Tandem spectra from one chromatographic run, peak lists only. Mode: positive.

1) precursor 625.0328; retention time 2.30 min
393.9703 (3), 455.9888 (2), 475.9936 (3), 477.9904 (4), 540.0062 (11), 558.0159 (3), 622.0286 (100), 623.0319 (18)

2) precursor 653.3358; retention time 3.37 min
72.0811 (6), 129.0673 (5), 129.1017 (14), 136.0773 (6), 200.1407 (6), 213.1560 (7), 653.3373 (100)

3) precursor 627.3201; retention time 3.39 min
136.0772 (2), 393.9693 (1), 479.9991 (2), 542.0074 (3), 569.3127 (7), 570.3245 (1), 623.0309 (1), 624.0337 (13), 625.0363 (5), 627.3214 (100)

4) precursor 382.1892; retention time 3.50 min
156.1346 (15), 382.1893 (100)

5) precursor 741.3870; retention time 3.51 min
187.1094 (4), 739.3158 (2), 741.3868 (100)

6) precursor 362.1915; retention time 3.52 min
93.0451 (12), 120.0802 (10), 129.1020 (13), 175.0543 (10), 359.6862 (11), 362.1924 (100)

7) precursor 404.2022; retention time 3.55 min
89.0590 (4), 129.1005 (6), 303.1501 (4), 347.1677 (5), 391.2013 (7), 401.1981 (4), 401.6961 (5), 404.2017 (100)

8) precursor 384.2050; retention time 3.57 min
89.0590 (8), 99.0451 (7), 133.0875 (9), 177.1131 (4), 189.0448 (4), 233.0736 (5), 277.0893 (4), 381.7020 (4), 384.2056 (100)

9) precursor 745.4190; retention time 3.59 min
129.1038 (1), 132.1024 (1), 133.0861 (1), 173.1303 (1), 705.9702 (1), 742.3807 (1), 743.3948 (1), 745.4196 (100)

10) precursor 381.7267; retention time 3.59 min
89.0596 (100), 129.0558 (25), 131.0720 (25), 133.0845 (44), 166.0887 (20), 177.1134 (30), 233.0712 (23), 277.0995 (28)

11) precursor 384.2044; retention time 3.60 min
89.0592 (8), 133.0854 (12), 189.0431 (7), 384.2038 (100)

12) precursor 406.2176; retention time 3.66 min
89.0584 (8), 120.0797 (2), 133.0840 (2), 144.0772 (3), 177.1100 (4), 221.1384 (2), 262.1497 (2), 331.1694 (2), 403.7075 (2), 406.2174 (100)

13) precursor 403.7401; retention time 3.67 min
89.0611 (96), 120.0790 (48), 129.1048 (43), 133.0884 (97), 134.0902 (49), 136.0769 (45), 177.1102 (100), 189.0434 (76), 233.0716 (50), 277.0948 (94)

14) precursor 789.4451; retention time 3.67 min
129.1026 (4), 215.1492 (3), 789.4449 (100)

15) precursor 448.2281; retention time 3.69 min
159.0762 (6), 393.2012 (5), 448.2268 (100)

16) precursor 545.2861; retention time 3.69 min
86.0976 (4), 89.0583 (7), 155.0702 (5), 277.1030 (4), 287.1473 (5), 437.2347 (4), 481.2617 (4), 542.2808 (7), 542.7775 (7), 545.2835 (100)

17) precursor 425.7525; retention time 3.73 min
89.0593 (80), 120.0788 (57), 122.0639 (44), 133.0837 (100), 177.1131 (62)

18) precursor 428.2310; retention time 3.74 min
89.0590 (10), 120.0797 (17), 133.0848 (16), 428.2307 (100)

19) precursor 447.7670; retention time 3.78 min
86.0968 (34), 89.0612 (100), 103.0384 (30), 120.0849 (60), 133.0859 (93), 177.1102 (59), 218.0936 (40), 277.1020 (29), 425.2146 (32)

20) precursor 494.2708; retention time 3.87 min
89.0587 (2), 120.0794 (3), 133.0868 (5), 144.0753 (2), 177.1108 (3), 313.2079 (1), 491.2631 (4), 491.7693 (1), 492.2573 (1), 494.2696 (100)

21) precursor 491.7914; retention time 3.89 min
73.0295 (38), 89.0609 (74), 124.0809 (60), 133.0858 (83), 155.0985 (50), 177.1125 (100)

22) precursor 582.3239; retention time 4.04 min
89.0595 (3), 133.0860 (3), 144.0774 (3), 166.0888 (2), 177.1109 (3), 239.1504 (1), 243.1189 (1), 579.3068 (2), 579.8094 (1), 582.3221 (100)

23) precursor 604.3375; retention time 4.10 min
86.0982 (6), 89.0587 (9), 124.0800 (9), 132.9706 (5), 133.0865 (25), 144.0761 (7), 177.1132 (6), 576.6533 (5), 601.8286 (6), 604.3349 (100)

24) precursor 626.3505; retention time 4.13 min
476.9957 (3), 477.9914 (3), 478.9936 (3), 540.0066 (3), 541.0092 (10), 559.0136 (4), 622.0267 (6), 623.0317 (100), 624.0325 (29), 626.3509 (20)

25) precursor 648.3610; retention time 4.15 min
89.0578 (10), 133.0856 (8), 137.0749 (4), 144.0741 (11), 166.0898 (5), 177.1107 (4), 188.0716 (5), 648.3616 (100)

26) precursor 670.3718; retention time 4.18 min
86.0973 (9), 120.0799 (6), 133.0837 (5), 136.0770 (9), 622.0256 (6), 667.3708 (5), 670.3733 (100)

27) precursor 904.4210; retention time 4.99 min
112.1130 (11), 129.1027 (6), 135.0793 (10), 147.0831 (7), 173.0970 (12), 812.3889 (6), 872.3871 (100), 873.3878 (60), 874.3948 (29), 904.4226 (16)

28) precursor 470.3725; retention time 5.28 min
95.0611 (12), 112.0868 (18), 452.3615 (11), 453.3581 (5), 468.3551 (16), 470.3736 (100)

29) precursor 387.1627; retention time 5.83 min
136.9220 (100), 154.9321 (30), 172.9434 (5), 210.8926 (3), 225.1510 (5), 272.8369 (3), 290.8448 (3), 305.1097 (25), 323.1210 (18), 341.1315 (7)

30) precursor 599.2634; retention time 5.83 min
142.9385 (17), 311.1261 (100), 312.1301 (14), 313.1237 (8), 314.1252 (2), 599.2601 (7)

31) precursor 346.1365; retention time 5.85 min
136.9217 (100), 138.9177 (5), 154.9317 (35), 172.9423 (15), 305.1061 (14), 306.1124 (5), 323.1210 (4), 341.1256 (4)

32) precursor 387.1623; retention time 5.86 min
136.9213 (100), 138.9216 (8), 154.9316 (44), 172.9434 (10), 192.8797 (7), 243.1659 (7), 272.8372 (6), 305.1099 (27), 323.1224 (14), 341.1286 (9)

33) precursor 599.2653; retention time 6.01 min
142.9380 (20), 311.1266 (100), 312.1295 (18), 313.1195 (8), 599.2670 (8)

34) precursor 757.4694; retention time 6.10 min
757.4695 (100)

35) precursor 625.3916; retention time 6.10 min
393.9716 (3), 455.9887 (3), 475.9948 (4), 477.9880 (5), 540.0058 (15), 541.0093 (3), 558.0157 (4), 622.0294 (100), 623.0325 (26), 625.3926 (25)

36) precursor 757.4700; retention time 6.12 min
757.3288 (1), 757.4709 (100)

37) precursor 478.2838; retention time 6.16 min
89.0598 (5), 133.0856 (6), 147.0799 (3), 177.1137 (2), 393.2119 (3), 437.2351 (3), 465.2492 (3), 475.2738 (5), 475.7780 (2), 478.2816 (100)

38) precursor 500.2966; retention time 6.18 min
89.0604 (4), 133.0853 (4), 147.0814 (2), 177.1147 (1), 349.1802 (2), 437.2361 (1), 481.2589 (2), 497.2904 (4), 497.7885 (2), 500.2947 (100)

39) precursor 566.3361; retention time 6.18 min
89.0591 (3), 133.0868 (4), 177.1110 (2), 294.2042 (9), 295.2072 (1), 481.2595 (2), 525.2917 (2), 563.3256 (2), 563.8289 (1), 566.3351 (100)

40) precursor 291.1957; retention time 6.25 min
81.9974 (8), 112.0379 (10), 223.1363 (33), 225.1501 (14), 241.1491 (23), 254.2143 (9), 266.1792 (100), 267.1828 (13), 284.1898 (70), 285.1924 (13)

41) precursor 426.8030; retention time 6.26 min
90.0557 (30), 223.1368 (19), 241.1473 (12), 266.1794 (100), 267.1849 (14), 284.1899 (72), 302.2004 (21), 310.1699 (97), 311.1723 (23), 328.1789 (50)

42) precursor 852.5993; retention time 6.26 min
272.2206 (6), 310.1693 (20), 316.1864 (99), 328.1794 (14), 399.2173 (10), 493.4067 (5), 537.3944 (7), 581.3835 (100), 582.3868 (34), 583.3879 (6)

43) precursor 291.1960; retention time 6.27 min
142.9900 (7), 223.1385 (26), 241.1478 (17), 254.2132 (8), 259.1565 (10), 264.1637 (10), 266.1786 (100), 267.1818 (16), 284.1903 (54), 285.1935 (9)

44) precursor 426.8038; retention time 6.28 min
90.0551 (49), 223.1370 (26), 266.1792 (93), 267.1833 (15), 284.1901 (83), 302.2008 (28), 310.1692 (100), 311.1708 (20), 328.1798 (62), 329.1824 (14)

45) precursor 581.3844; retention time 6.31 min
266.1796 (45), 284.1902 (33), 302.2005 (15), 310.1706 (100), 311.1740 (15), 328.1803 (55), 329.1866 (14), 399.2202 (17), 493.4053 (13), 581.3799 (38)

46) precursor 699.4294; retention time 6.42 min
699.4301 (100)

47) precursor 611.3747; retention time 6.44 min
610.3657 (4), 611.3779 (100)

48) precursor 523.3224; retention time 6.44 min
98.9834 (5), 339.2909 (35), 340.2945 (5), 419.2538 (4), 523.3245 (100)

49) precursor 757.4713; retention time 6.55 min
757.4719 (100), 757.8384 (1)

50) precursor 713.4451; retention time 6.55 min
713.4456 (100), 713.8021 (1)

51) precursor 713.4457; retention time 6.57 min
713.4456 (100), 713.8016 (1)

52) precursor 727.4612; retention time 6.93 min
641.3524 (1), 727.4603 (100)

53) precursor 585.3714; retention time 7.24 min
89.0598 (4), 177.1100 (5), 558.0081 (5), 582.3662 (8), 585.3709 (100)

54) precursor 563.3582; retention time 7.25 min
133.0861 (3), 563.3577 (100)

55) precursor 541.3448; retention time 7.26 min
133.0862 (3), 233.0661 (3), 538.3396 (12), 541.3454 (100)

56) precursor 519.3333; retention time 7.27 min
89.0585 (5), 124.0795 (4), 519.3310 (100)

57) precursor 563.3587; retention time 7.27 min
177.1148 (4), 563.3584 (100)

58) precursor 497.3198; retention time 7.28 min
89.0586 (4), 494.3105 (15), 497.3194 (100)

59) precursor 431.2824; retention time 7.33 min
151.0758 (100), 152.0752 (6), 191.1055 (9), 221.1195 (13), 231.1372 (6), 431.2816 (16)

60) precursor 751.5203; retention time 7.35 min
751.5155 (100)

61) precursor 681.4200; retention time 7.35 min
133.0839 (6), 286.8609 (5), 681.4232 (100)

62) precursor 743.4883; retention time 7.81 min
743.4939 (100)

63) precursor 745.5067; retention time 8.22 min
133.0846 (1), 357.2822 (1), 745.5072 (100)

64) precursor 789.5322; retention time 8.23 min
124.0807 (2), 785.5275 (2), 786.5416 (4), 787.5533 (4), 789.5356 (100)

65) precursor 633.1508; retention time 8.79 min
223.0628 (2), 225.0609 (2), 267.0014 (1), 268.9919 (1), 281.0512 (1), 355.0693 (2), 356.0691 (2), 357.0679 (5), 358.0671 (1), 633.1501 (100)

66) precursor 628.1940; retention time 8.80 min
223.0641 (48), 266.9997 (31), 281.0513 (46), 285.0095 (22), 299.0623 (20), 341.0182 (19), 355.0707 (100), 356.0698 (37), 357.0664 (23), 371.1014 (21)

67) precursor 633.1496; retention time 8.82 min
223.0627 (2), 225.0599 (2), 266.9969 (2), 268.9980 (2), 283.0490 (3), 301.0626 (3), 342.0117 (2), 355.0671 (2), 357.0680 (5), 633.1502 (100)

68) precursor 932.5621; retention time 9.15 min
123.0809 (6), 151.0753 (7), 822.5070 (9), 840.5131 (11), 841.5350 (5), 882.5302 (5), 900.5386 (100), 901.5397 (54), 902.5363 (27), 932.5536 (27)

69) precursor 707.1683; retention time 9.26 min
184.8930 (2), 225.0623 (1), 283.0463 (2), 284.8131 (2), 286.0082 (2), 357.0697 (4), 446.7130 (2), 707.1679 (100)

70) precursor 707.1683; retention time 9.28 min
267.0020 (1), 268.9980 (1), 282.0523 (1), 343.0196 (2), 355.0736 (2), 356.0739 (2), 357.0662 (3), 358.0650 (1), 359.0290 (1), 707.1686 (100)

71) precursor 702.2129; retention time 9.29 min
73.0476 (17), 223.0631 (54), 267.0013 (30), 281.0526 (40), 299.0645 (22), 341.0172 (22), 355.0707 (100), 356.0686 (44), 359.0270 (16), 371.1024 (18)

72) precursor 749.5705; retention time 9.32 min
215.1782 (7), 309.2611 (20), 310.2638 (10), 319.2430 (4), 337.2518 (18), 338.2553 (6), 355.2620 (100), 356.2676 (21), 373.2740 (18), 374.2757 (7)

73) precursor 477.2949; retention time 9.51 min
147.1154 (13), 177.0135 (9), 253.0437 (100), 254.0470 (16), 307.1075 (9), 309.1049 (65), 310.1093 (14), 365.1671 (32), 366.1724 (8), 461.2618 (13)

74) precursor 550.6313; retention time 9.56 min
82.9447 (7), 142.9391 (4), 184.8878 (13), 550.6298 (100)

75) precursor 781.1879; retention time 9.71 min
223.0652 (2), 281.0489 (2), 282.0535 (2), 343.0163 (2), 355.0698 (3), 356.0713 (3), 357.0694 (5), 371.0988 (1), 372.1035 (2), 781.1869 (100)

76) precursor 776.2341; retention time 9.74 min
281.0534 (44), 282.0522 (22), 285.0109 (18), 299.0664 (20), 341.0209 (23), 355.0687 (100), 356.0710 (35), 359.0264 (30), 371.1013 (21), 372.1021 (28)

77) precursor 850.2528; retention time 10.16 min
223.0661 (30), 266.9970 (16), 281.0526 (25), 299.0625 (19), 341.0175 (32), 355.0704 (100), 356.0724 (41), 357.0650 (28), 371.1017 (43), 429.0887 (22)

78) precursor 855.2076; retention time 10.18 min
64.9792 (4), 281.0537 (4), 299.0645 (7), 341.0178 (7), 342.0193 (8), 355.0739 (15), 356.0695 (4), 357.0636 (10), 431.0847 (4), 855.2087 (100)

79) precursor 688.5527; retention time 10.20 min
149.1339 (7), 163.1460 (7), 215.1768 (7), 304.1930 (6), 321.2559 (14), 339.2709 (35), 340.2780 (13), 414.3012 (100), 415.3036 (15), 685.4471 (10)

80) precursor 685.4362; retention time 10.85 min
216.9222 (1), 685.4360 (100)

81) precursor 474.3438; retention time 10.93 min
80.9481 (5), 208.0181 (4), 208.0442 (18), 209.0504 (11), 471.3303 (9), 472.3359 (6), 474.3430 (100)

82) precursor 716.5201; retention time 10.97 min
216.9234 (6), 218.9162 (4), 226.9541 (8), 460.2815 (22), 461.2875 (4), 713.4478 (21), 714.4540 (8), 716.5222 (100)

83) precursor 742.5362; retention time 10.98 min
82.9462 (5), 216.9198 (8), 460.2831 (22), 461.2865 (11), 740.1655 (4), 742.5359 (100)

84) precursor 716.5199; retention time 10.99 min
90.9766 (3), 158.9639 (3), 216.9217 (10), 218.9224 (3), 226.9482 (7), 460.2810 (27), 461.2817 (12), 713.4468 (16), 714.4510 (10), 716.5230 (100)

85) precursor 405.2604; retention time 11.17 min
90.9769 (10), 132.9902 (5), 333.1636 (5), 405.2620 (100)

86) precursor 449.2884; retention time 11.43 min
175.0334 (6), 447.2575 (5), 449.2881 (100)

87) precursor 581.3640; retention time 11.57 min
158.9624 (8), 233.0189 (5), 578.6581 (6), 581.3649 (100)

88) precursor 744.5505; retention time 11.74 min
158.9607 (6), 226.9531 (5), 460.2781 (25), 461.2836 (7), 462.2925 (4), 744.5553 (100)

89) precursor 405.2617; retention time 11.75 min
405.1717 (13), 405.2632 (100)

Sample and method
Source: Homo sapiens
Mass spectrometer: maXis
Study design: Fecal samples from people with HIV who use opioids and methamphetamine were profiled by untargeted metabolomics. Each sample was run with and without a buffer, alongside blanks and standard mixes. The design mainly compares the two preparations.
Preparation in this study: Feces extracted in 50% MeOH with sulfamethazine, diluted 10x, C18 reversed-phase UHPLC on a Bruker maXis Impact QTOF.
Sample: treatment: with buffer; clinical group: HIV infection with opioid and methamphetamine addiction; method: C18 RP-UHPLC, Bruker maXis Impact; material: feces; extract: 50% methanol
Title: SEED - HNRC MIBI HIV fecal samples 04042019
